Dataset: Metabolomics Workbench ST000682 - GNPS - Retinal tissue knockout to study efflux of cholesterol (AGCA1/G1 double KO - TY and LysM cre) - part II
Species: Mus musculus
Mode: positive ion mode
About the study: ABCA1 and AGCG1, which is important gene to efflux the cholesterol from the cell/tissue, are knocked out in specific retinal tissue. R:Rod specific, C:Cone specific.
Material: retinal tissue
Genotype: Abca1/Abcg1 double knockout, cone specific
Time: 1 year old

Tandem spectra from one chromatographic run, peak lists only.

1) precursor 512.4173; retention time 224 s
89.059:2.2
133.085:2.7
177.095:7.3
301.142:4.1
327.199:3.8
347.315:11.8
391.290:5.6
395.389:5.2
412.391:2.5
413.266:100.0
433.403:2.2
436.340:4.3
450.340:26.0
450.417:5.9
463.177:7.3
476.309:5.7
493.194:6.7
493.319:3.3
493.350:2.2
493.418:3.6
495.379:2.2
512.420:8.1

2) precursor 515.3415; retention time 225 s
59.063:4.9
125.106:5.0
133.087:4.2
177.092:12.3
301.140:7.7
327.189:8.0
347.319:13.5
395.378:7.2
413.267:100.0
433.387:10.1
435.340:4.2
436.335:4.2
450.346:35.1
463.173:3.2
493.192:7.8
493.229:3.3
493.327:3.3
493.380:13.9
512.339:9.9
512.402:14.2
512.426:6.8
512.459:4.8

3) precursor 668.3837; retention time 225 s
177.092:7.7
301.153:3.8
327.194:8.9
347.310:13.7
355.245:4.1
413.264:100.0
435.380:5.5
450.344:23.1
463.180:5.9
476.284:5.7
493.202:5.7
493.366:5.2
493.404:8.7
512.339:8.5
512.382:6.9
512.408:15.8
512.438:6.5
515.333:8.4
515.439:9.9
595.290:5.7
651.356:32.2
651.400:7.3

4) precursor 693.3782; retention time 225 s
59.062:6.2
301.139:5.8
327.208:7.0
347.319:6.9
353.184:5.7
395.387:8.0
413.266:100.0
414.265:15.4
433.389:8.4
450.346:29.4
450.367:8.7
450.414:6.8
493.207:5.2
512.323:6.1
512.403:16.4
512.435:8.3
515.416:6.5
515.460:6.1
651.354:55.8
651.380:21.1
668.397:6.9
668.520:7.8

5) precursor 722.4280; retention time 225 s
301.149:10.7
303.152:5.7
327.206:10.2
347.331:11.3
353.186:5.7
413.266:100.0
414.276:19.5
415.267:14.5
436.357:10.9
450.348:19.8
493.338:10.6
493.378:11.5
512.361:7.8
512.388:7.6
512.414:7.4
515.347:8.4
595.281:6.3
651.356:92.8
668.414:9.4
693.361:17.1
693.385:38.4
693.424:6.8

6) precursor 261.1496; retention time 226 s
59.064:53.7
99.978:30.0
128.958:30.3
139.994:15.8
140.005:23.7
141.004:49.4
144.927:32.1
158.010:58.6
159.006:75.6
159.017:58.8
164.111:17.1
176.077:26.5
177.005:17.7
177.044:93.1
177.078:48.8
178.053:75.5
195.014:27.9
195.021:100.0
196.019:79.3
196.062:16.3
201.059:82.6
261.149:53.8

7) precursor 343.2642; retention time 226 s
59.063:6.1
121.100:5.2
131.087:11.1
145.099:8.6
147.116:7.3
158.016:5.0
159.119:6.2
161.127:5.0
163.076:38.3
171.116:4.9
173.133:5.2
178.050:5.3
261.113:48.4
261.179:8.6
271.153:5.2
273.187:6.7
301.141:9.4
302.144:87.3
311.241:9.9
326.154:5.7
326.308:5.4
343.264:100.0

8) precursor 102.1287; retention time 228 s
58.068:2.4
60.047:100.0
60.084:32.6
102.129:77.8

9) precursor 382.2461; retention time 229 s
59.061:2.5
115.077:3.0
175.143:2.9
203.127:2.9
274.980:4.2
281.283:2.0
292.981:4.9
301.284:5.6
309.279:2.3
319.300:30.2
336.137:6.0
336.241:2.1
336.326:52.5
340.351:2.9
340.366:3.3
341.094:32.9
341.311:3.0
358.309:64.6
358.369:100.0
365.332:2.5
382.246:3.5

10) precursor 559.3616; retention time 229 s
59.064:6.4
175.134:1.6
231.162:2.5
292.980:2.2
300.235:1.5
301.286:2.5
319.297:9.6
336.123:1.6
336.327:20.3
340.370:1.4
341.090:13.1
341.312:2.2
358.309:19.9
358.369:32.6
365.211:2.0
365.257:1.6
382.209:1.8
382.248:6.7
382.297:21.0
382.363:1.4
542.434:1.6
559.360:100.0

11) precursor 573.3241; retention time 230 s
119.087:3.1
161.131:5.4
319.301:2.4
336.326:8.5
341.092:7.7
358.310:13.1
358.370:20.5
382.250:4.8
382.293:7.2
382.315:4.2
559.298:4.2
559.361:100.0
559.419:9.3
573.332:4.1

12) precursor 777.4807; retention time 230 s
163.112:13.3
179.106:25.1
217.156:9.5
219.173:100.0
358.365:9.4
382.293:5.1
470.236:4.7
524.277:32.3
559.363:81.8
573.332:7.4
573.427:4.9
573.458:4.3
592.258:8.4
592.283:4.3
630.314:9.2
641.460:28.4
641.516:10.5
648.328:54.0
686.392:6.1
704.400:9.0
742.440:7.9
777.480:86.7

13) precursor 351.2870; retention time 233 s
55.059:7.2
59.064:100.0
88.117:9.2
112.079:5.2
127.087:25.7
151.097:10.0
179.180:26.1

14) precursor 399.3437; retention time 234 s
59.061:17.4
88.114:23.9
111.046:8.6
141.095:4.7
175.014:9.2
199.074:15.7
299.161:16.1
317.117:13.8
333.258:4.3
350.974:7.4
351.090:7.8
351.115:8.9
351.177:17.5
351.198:6.7
351.228:10.4
351.248:14.5
351.287:100.0
351.310:15.1
351.337:20.8
351.353:10.0
356.981:4.5
399.347:9.1

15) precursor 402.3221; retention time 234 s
175.017:4.1
179.108:5.8
199.070:2.7
292.979:4.7
299.158:7.1
338.972:2.4
351.094:2.8
351.157:4.8
351.251:2.3
351.290:22.6
351.344:5.8
353.308:3.4
381.320:7.7
382.347:3.8
385.292:16.7
385.322:12.8
399.197:3.9
399.255:30.3
399.303:8.9
399.326:15.7
399.363:3.0
402.321:100.0

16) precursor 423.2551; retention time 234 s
175.013:3.8
299.155:4.0
301.145:3.2
351.208:4.2
351.236:3.3
351.285:22.9
351.347:2.4
367.272:2.5
367.312:4.3
385.292:26.8
385.330:9.5
391.364:2.4
399.197:4.0
399.251:18.3
399.313:8.7
399.333:6.9
399.380:3.8
402.248:5.0
402.322:100.0
402.373:2.9
402.397:5.7
423.258:22.8

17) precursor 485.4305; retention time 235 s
59.063:17.4
351.292:21.0
351.337:9.2
356.980:8.9
365.311:7.1
385.308:35.8
385.336:6.1
391.352:9.3
399.252:21.1
399.308:9.9
399.354:9.6
402.324:100.0
402.356:7.6
402.383:9.6
402.400:6.3
405.366:8.8
406.363:6.1
423.248:49.1
423.322:92.0
423.380:36.8
468.308:10.0
485.427:13.6

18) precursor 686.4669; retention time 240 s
149.023:35.7
167.034:9.7
174.148:3.0
205.085:9.6
279.159:38.4
297.278:17.3
391.283:97.8
430.244:4.9
430.388:100.0

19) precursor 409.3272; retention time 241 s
57.071:2.4
59.064:2.8
143.153:8.3
149.022:54.4
149.133:2.8
150.026:20.8
151.154:2.8
163.147:2.1
167.034:8.5
168.038:4.1
226.217:2.5
280.167:2.4
282.282:2.5
296.288:2.6
303.303:11.4
321.310:7.8
321.326:9.3
338.222:9.2
338.342:100.0
377.349:2.6
392.288:26.5
409.329:22.7

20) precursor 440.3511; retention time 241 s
89.061:3.2
107.070:5.1
115.079:2.5
143.152:3.8
149.023:56.7
150.027:26.3
167.034:7.8
168.036:4.7
256.267:3.0
280.166:4.5
303.289:66.2
321.318:13.3
338.225:7.6
338.343:100.0
392.285:23.2
405.362:3.0
405.380:6.3
409.245:3.7
409.328:43.8
423.319:6.1
423.340:2.6
423.369:2.9

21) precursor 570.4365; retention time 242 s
133.063:9.2
149.022:14.4
150.023:4.2
177.090:75.8
256.268:4.4
279.166:4.2
303.290:100.0
321.314:8.9
338.216:5.4
338.342:84.4
371.218:11.7
392.289:23.4
405.376:18.3
409.291:3.6
409.333:30.5
423.262:3.6
423.325:15.1
423.378:9.2
440.280:17.4
440.339:76.5
440.482:10.9
570.438:64.5

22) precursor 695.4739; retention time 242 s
59.064:2.1
177.092:28.3
219.174:100.0
242.115:6.6
303.291:21.4
338.343:21.1
371.213:6.0
392.295:4.8
405.366:2.0
409.328:7.9
423.391:2.6
440.281:11.4
440.342:15.0
440.479:2.5
570.352:2.6
570.435:44.0
580.537:45.3
622.391:2.2
678.453:27.5
695.482:52.6

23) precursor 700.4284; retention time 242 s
177.090:6.9
219.175:100.0
242.113:5.8
303.293:12.1
338.343:10.9
409.326:4.1
440.305:4.7
440.339:4.4
482.270:5.2
570.382:5.4
570.441:37.3
580.541:68.6
622.382:6.9
659.290:3.3
665.504:4.0
678.450:36.7
695.357:22.1
695.405:3.3
695.480:58.2
695.533:8.9
695.564:10.2
700.428:92.8

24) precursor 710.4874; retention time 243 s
59.063:6.4
219.176:28.7
242.114:2.9
303.291:7.1
338.343:5.4
440.296:3.8
440.371:3.0
482.259:3.4
570.438:16.4
580.543:31.1
622.377:5.0
659.300:6.8
659.327:2.8
678.454:21.3
695.366:12.0
695.476:40.1
695.542:9.5
700.329:3.7
700.426:100.0
700.525:21.4
700.582:5.3
710.486:32.0

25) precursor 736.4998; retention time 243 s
59.062:8.3
219.177:17.1
413.269:4.3
570.445:13.9
580.539:28.6
622.388:3.3
665.480:6.2
665.520:5.0
678.449:14.2
693.362:3.7
695.371:5.3
695.483:28.0
695.535:8.1
700.436:100.0
700.524:11.1
700.549:3.5
700.580:7.2
710.384:3.7
710.482:43.7
710.513:12.2
710.540:6.2
736.503:47.8

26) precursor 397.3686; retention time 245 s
59.062:7.1
109.104:2.8
173.042:4.3
256.265:6.7
309.229:6.1
324.325:13.5
326.242:2.1
326.294:2.6
326.342:100.0
333.300:3.5
338.364:2.0
350.343:81.5
397.368:6.8

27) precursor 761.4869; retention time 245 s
179.106:4.1
219.174:77.1
669.483:1.8
688.396:3.7
744.457:10.5
761.484:100.0

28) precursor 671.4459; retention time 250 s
203.127:2.7
227.129:2.9
259.152:5.6
301.143:14.5
313.276:12.7
357.306:2.9
393.299:100.0
441.328:2.8
458.371:2.4
458.420:14.0
497.388:46.0
515.393:2.8
532.278:5.0
532.356:4.3
532.379:3.8
532.414:9.0
532.446:6.3
671.436:4.6

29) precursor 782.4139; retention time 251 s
163.111:2.6
219.175:68.0
672.398:2.6
728.466:14.7
745.490:100.0
782.417:22.3

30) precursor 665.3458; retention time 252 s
119.087:3.1
133.066:3.5
237.163:3.2
259.192:3.4
371.318:17.7
563.227:3.0
589.283:10.6
619.294:100.0
636.322:9.7
636.442:2.3
665.345:8.4

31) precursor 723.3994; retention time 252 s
59.063:9.3
133.064:2.4
237.163:4.9
259.190:2.7
279.118:2.9
371.314:13.2
589.278:11.1
619.294:100.0
636.321:12.8
636.456:3.0
665.351:21.4
665.473:5.0
665.524:2.0
723.399:51.3

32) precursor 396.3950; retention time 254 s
59.063:100.0
101.061:5.4
118.122:8.1
130.089:4.7
158.118:4.0
159.064:2.9
172.042:3.9
175.133:4.3
203.119:4.3
217.141:7.3
313.201:4.8
331.217:3.5
351.230:5.4
355.254:3.6
361.355:4.1
364.336:4.2
378.360:4.2
379.228:15.0
379.271:4.4
379.319:9.0
379.344:5.1
396.390:41.0

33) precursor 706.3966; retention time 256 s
88.112:12.5
184.071:1.7
316.188:1.5
336.127:1.2
343.326:1.1
351.238:1.5
361.347:1.5
378.389:1.4
379.239:1.8
396.185:1.5
396.217:2.0
396.257:17.5
396.311:3.6
396.343:3.6
396.393:10.7
413.273:5.5
427.288:1.5
428.283:2.3
671.478:1.1
689.461:3.7
704.155:2.1
706.400:100.0

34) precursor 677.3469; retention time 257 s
59.063:8.8
325.311:11.5
351.322:3.0
369.340:2.2
383.353:8.1
400.249:6.0
400.294:3.3
400.379:100.0
579.530:5.8
677.345:66.0

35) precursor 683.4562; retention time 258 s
59.063:4.0
119.085:4.5
133.065:6.1
237.162:2.2
238.166:3.0
301.144:3.8
307.112:2.1
325.309:2.8
400.265:2.1
400.381:32.2
412.189:2.3
531.281:2.5
532.297:2.4
579.535:4.7
642.271:2.0
642.292:2.9
666.355:20.7
666.506:2.3
677.342:75.2
677.498:100.0
683.461:78.9

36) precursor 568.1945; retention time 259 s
135.081:12.5
191.144:13.3
193.121:7.1
237.080:4.7
247.208:9.2
249.188:4.5
284.294:5.7
287.160:18.2
299.059:10.2
309.224:12.1
326.223:3.6
326.262:3.4
326.342:100.0
343.227:22.9
355.067:5.6
371.102:9.3
399.351:4.3
416.211:3.5
416.270:6.2
416.311:32.1
519.132:4.9
519.153:2.2

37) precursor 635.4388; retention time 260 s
59.063:18.2
119.085:3.2
133.061:2.1
299.065:3.5
326.342:16.7
343.227:5.8
355.078:2.3
371.105:4.1
399.274:2.5
399.337:2.9
416.314:10.0
439.282:2.5
443.314:11.1
457.292:2.1
519.154:2.9
550.434:2.3
568.410:3.7
577.389:100.0
594.358:3.4
594.421:86.6
594.531:3.5
635.445:94.2

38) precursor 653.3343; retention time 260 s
283.114:4.2
299.062:2.3
326.338:7.1
416.281:2.6
416.310:3.1
443.314:5.2
447.174:3.6
568.464:2.3
568.493:2.3
577.389:53.9
594.425:43.3
594.490:7.3
597.299:2.1
635.444:100.0
635.532:2.9
653.338:43.7

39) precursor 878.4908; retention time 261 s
577.391:12.2
594.420:12.8
635.444:24.4
653.340:23.8
653.531:2.0
693.489:93.5
878.497:100.0

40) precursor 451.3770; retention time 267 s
59.063:34.5
60.064:5.1
60.082:5.8
102.128:3.7
114.094:4.0
156.132:2.7
174.150:9.7
189.106:2.7
203.126:4.4
301.145:6.4
311.292:18.2
311.318:2.0
382.297:2.2
391.364:4.4
409.272:5.9
427.342:4.6
427.378:9.1
444.217:3.1
444.287:4.8
444.331:9.3
444.404:91.8
451.374:100.0

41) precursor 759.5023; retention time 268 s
219.175:6.2
303.305:6.3
321.315:13.6
338.342:100.0
675.316:2.1
675.674:57.3
759.506:9.1

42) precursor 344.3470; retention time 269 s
303.304:7.8
321.315:16.3
323.321:5.7
327.078:9.4
338.342:100.0
340.351:34.1
344.351:26.4

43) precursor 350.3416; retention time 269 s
69.074:2.2
233.036:3.3
296.330:3.2
303.146:2.4
303.301:8.5
305.316:3.8
321.315:13.7
323.325:3.4
327.004:3.4
327.079:11.3
338.343:100.0
340.233:2.1
340.350:39.8
344.352:44.4
350.341:43.5

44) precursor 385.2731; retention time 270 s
163.075:4.4
321.316:8.8
338.343:64.5
344.346:3.1
350.337:3.7
360.324:100.0
385.275:20.3

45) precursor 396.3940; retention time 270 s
59.063:84.3
163.077:2.5
303.305:4.5
321.323:3.7
338.342:57.8
344.348:2.7
350.335:2.1
360.321:100.0
368.270:2.1
368.364:3.2
385.273:30.4
385.338:3.2
396.391:11.3

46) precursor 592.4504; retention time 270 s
149.021:3.8
321.308:2.8
338.340:27.1
340.358:1.7
344.354:1.7
350.350:2.0
360.325:46.2
385.187:1.4
385.274:18.0
391.288:2.0
394.297:5.8
396.250:2.1
396.327:2.2
396.395:13.5
418.396:2.2
419.160:1.5
419.317:2.8
436.322:16.7
436.391:2.7
436.418:2.5
534.357:1.9
592.447:100.0

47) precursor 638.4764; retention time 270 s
301.141:7.3
321.027:2.3
338.343:4.1
360.323:6.8
377.091:4.0
385.272:2.7
592.448:25.3
621.309:100.0

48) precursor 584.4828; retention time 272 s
147.021:5.6
147.116:3.8
165.031:7.0
210.990:2.9
229.003:4.1
305.034:5.2
361.098:10.5
361.194:2.3
417.159:100.0
473.220:43.2
473.324:2.7
584.479:2.9

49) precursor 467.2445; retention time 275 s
215.143:2.4
223.053:2.8
229.005:5.5
279.116:4.0
305.035:3.7
335.182:3.4
361.096:9.2
393.369:6.1
411.387:9.2
413.268:10.0
417.159:100.0
429.237:12.9
467.239:29.7

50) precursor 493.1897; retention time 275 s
102.127:6.4
159.079:3.1
223.050:8.5
229.011:4.7
241.063:4.4
271.210:3.0
335.173:5.7
361.097:7.6
393.374:5.0
411.378:9.8
413.263:6.7
413.278:3.2
417.160:100.0
429.232:5.1
429.252:9.6
437.131:3.5
467.241:48.2
467.366:5.9
467.413:2.9
487.287:3.0
487.432:8.2
493.190:25.2

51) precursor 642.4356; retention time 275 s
119.085:20.6
223.052:7.2
271.205:3.6
279.113:6.7
335.176:5.5
397.063:2.0
417.158:3.5
433.150:2.7
453.122:12.0
491.331:2.5
505.345:3.5
509.186:35.2
565.245:23.5
605.315:14.4
621.311:100.0
625.406:53.3
642.435:28.8

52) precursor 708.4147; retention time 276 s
88.113:14.2
621.313:1.1
625.408:0.8
626.414:0.9
643.291:28.7
663.368:1.2
684.466:3.9
706.158:1.1
708.414:100.0

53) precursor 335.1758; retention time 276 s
57.074:47.6
149.022:100.0
149.075:30.8
271.199:62.3
335.171:92.3

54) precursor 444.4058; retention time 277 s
147.118:2.2
149.024:2.3
215.144:2.0
223.047:2.0
229.004:3.8
361.098:4.7
417.160:100.0
419.165:5.4
419.319:12.0
434.195:3.3
441.297:12.6
444.403:5.5

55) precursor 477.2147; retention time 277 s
213.165:2.2
215.142:4.1
223.052:5.0
243.173:2.4
271.206:7.1
279.116:9.2
305.035:4.6
335.179:17.6
361.098:14.0
417.159:100.0
419.311:7.6
441.296:8.3
444.405:3.9
477.218:4.1

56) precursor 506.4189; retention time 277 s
159.081:2.3
215.144:6.8
223.054:8.8
241.068:2.4
271.206:14.0
279.117:13.5
305.033:6.7
335.176:25.0
361.098:20.5
417.158:100.0
419.316:9.3
441.299:8.1
444.408:5.4
477.349:2.3
477.388:2.8

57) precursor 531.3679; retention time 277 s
59.062:4.2
119.081:2.3
193.041:3.0
215.148:6.8
223.055:9.7
243.171:3.0
271.206:12.0
279.116:8.9
305.032:7.1
335.174:20.5
361.096:17.4
415.850:3.4
417.159:100.0
419.160:2.8
419.311:5.0
434.178:2.2
441.298:7.0
444.400:6.5
477.240:4.5
489.245:2.1
506.427:2.7
531.364:4.6

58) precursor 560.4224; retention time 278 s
88.115:4.7
215.135:2.9
223.052:10.1
241.065:3.6
243.175:3.2
271.206:8.2
279.113:16.4
293.170:4.2
305.034:5.8
335.178:32.3
361.094:24.6
417.161:100.0
419.167:3.3
419.302:10.0
419.331:2.8
441.290:11.8
444.402:4.3
444.417:2.3
489.233:2.4
531.375:9.3
543.461:2.5
560.424:9.4

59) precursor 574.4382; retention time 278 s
149.023:12.8
205.090:4.9
215.147:3.8
223.052:5.5
229.004:3.9
271.203:15.8
279.117:10.8
279.155:16.7
305.036:7.8
335.174:28.7
335.206:4.7
361.098:33.1
417.157:100.0
417.197:8.2
419.167:7.1
419.313:8.8
441.296:6.3
506.356:5.8
525.459:6.9
531.378:7.4
560.418:7.6
560.451:9.2

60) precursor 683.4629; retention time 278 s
223.052:2.9
271.205:2.0
279.115:3.2
279.160:2.9
280.120:2.0
335.173:5.1
336.184:3.1
361.099:2.7
417.158:17.0
419.318:2.2
454.125:2.2
455.122:3.3
509.183:3.5
510.192:11.1
511.189:18.7
566.251:5.8
567.255:14.9
621.325:4.2
622.314:15.9
623.319:100.0
